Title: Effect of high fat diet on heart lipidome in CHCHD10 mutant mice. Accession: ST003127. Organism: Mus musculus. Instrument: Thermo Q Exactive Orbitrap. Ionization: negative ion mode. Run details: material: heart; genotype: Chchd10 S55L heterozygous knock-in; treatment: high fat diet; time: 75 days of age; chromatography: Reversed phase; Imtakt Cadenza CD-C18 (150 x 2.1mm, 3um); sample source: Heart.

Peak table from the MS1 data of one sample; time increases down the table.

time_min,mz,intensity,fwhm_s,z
12.55,920.4694,5.3e4,15,1
12.59,869.5357,1.4e5,12,1
12.64,872.5466,1.1e5,22,1
12.68,844.5724,8.4e4,17,1
12.68,470.1984,6.6e4,11,1
12.68,236.1057,5.6e4,18,-
12.68,538.1859,5.2e4,12,1
12.68,383.1901,5.0e4,9,1
12.68,650.9503,4.9e4,29,1
12.70,881.5204,5.4e5,11,1
12.70,856.5146,1.2e5,15,-
12.70,283.2646,9.9e4,15,1
12.70,684.4707,8.0e4,11,1
12.70,870.5885,7.6e4,11,1
12.70,949.5087,6.7e4,10,1
12.76,618.4782,1.0e5,13,1
12.76,842.5567,6.0e4,15,1
12.78,806.5361,4.3e4,15,1
12.84,1370.7821,2.2e5,12,1
12.84,846.5884,1.1e5,12,1
12.84,710.4864,7.8e4,21,1
12.84,855.5062,4.4e4,12,-
12.86,795.5200,2.4e5,12,1
12.96,806.5002,1.6e5,17,-
13.02,807.5035,7.9e4,17,-
13.02,990.5499,5.8e4,11,1
13.04,922.5627,3.2e5,11,1
13.06,887.5077,9.9e4,12,1
13.06,904.4989,4.4e4,12,1
13.08,857.5203,3.3e5,11,1
13.08,717.4727,5.6e4,12,1
13.11,925.5236,1.6e5,16,1
13.13,845.5358,1.2e5,12,1
13.17,1167.7028,2.5e5,14,1
13.17,899.5316,4.7e4,11,1
13.19,1235.6894,5.1e4,12,-
13.23,848.5465,3.4e5,15,1
13.23,901.5472,6.6e4,16,-
13.23,799.5341,4.7e4,15,1
13.25,907.5376,6.6e4,12,1
13.27,916.5343,6.1e4,14,-
13.27,1236.6879,5.4e4,15,1
13.29,1219.6949,1.2e5,12,1
13.29,761.5468,6.4e4,14,1
13.31,925.4785,5.7e4,14,2
13.33,869.5360,1.3e5,12,1
13.33,917.4814,1.1e5,15,2
13.33,844.5723,5.7e4,24,1
13.35,784.4938,3.6e5,12,1
13.37,852.4816,5.9e4,12,1
13.39,782.5359,7.4e4,12,1
13.41,856.5153,1.1e5,12,-
13.43,951.5383,4.6e4,17,1
13.45,743.4882,5.1e4,23,1
13.45,1193.7183,5.0e4,13,1
13.52,822.5321,5.1e5,13,1
13.52,821.5355,2.6e5,13,-
13.52,890.5196,7.9e4,15,1
13.52,839.5207,4.6e4,12,-
13.54,780.5198,4.4e4,18,1
13.58,880.4964,4.8e4,13,-
13.60,1177.7229,2.4e5,13,1
13.60,1474.8288,2.4e5,13,1
13.62,652.4570,1.1e5,12,1
13.62,863.5071,8.7e4,13,1
13.62,904.5127,6.0e4,14,1
13.62,888.5328,5.6e4,12,1
13.62,931.4935,5.3e4,12,-
13.64,892.5334,1.5e5,13,1
13.64,841.5359,9.9e4,11,1
13.64,1034.5365,8.5e4,12,1
13.66,966.5489,2.3e5,12,1
13.66,915.5518,1.4e5,11,1
13.66,983.5378,6.5e4,12,1
13.68,960.5206,5.6e4,14,1
13.72,901.5442,3.7e5,13,1
13.72,969.5331,4.4e4,12,1
13.74,966.4967,5.4e4,13,1
13.76,745.5037,4.0e5,13,1
13.76,949.5076,1.2e5,13,1
13.76,837.4904,6.3e4,12,1
13.76,813.4908,4.5e4,13,-
13.78,769.5036,4.9e5,12,1
13.78,1017.4955,4.6e4,15,1
13.82,834.5085,1.5e5,11,1
13.82,1331.6012,1.3e5,17,1
13.82,924.5774,8.7e4,13,1
13.82,665.2974,5.7e4,13,2
13.82,1353.5830,4.8e4,12,1
13.84,736.5257,6.4e4,12,1
13.86,787.5233,1.2e5,12,1
13.86,743.4892,7.5e4,12,1
13.86,722.4987,6.6e4,13,1
13.90,849.5491,2.7e5,24,-
13.90,916.5320,8.3e4,18,1
13.94,907.5359,2.9e5,12,1
13.96,848.5457,5.2e5,25,-
13.96,901.4773,1.1e5,12,-
13.96,1178.7260,9.3e4,13,-
13.96,941.4737,5.5e4,11,1
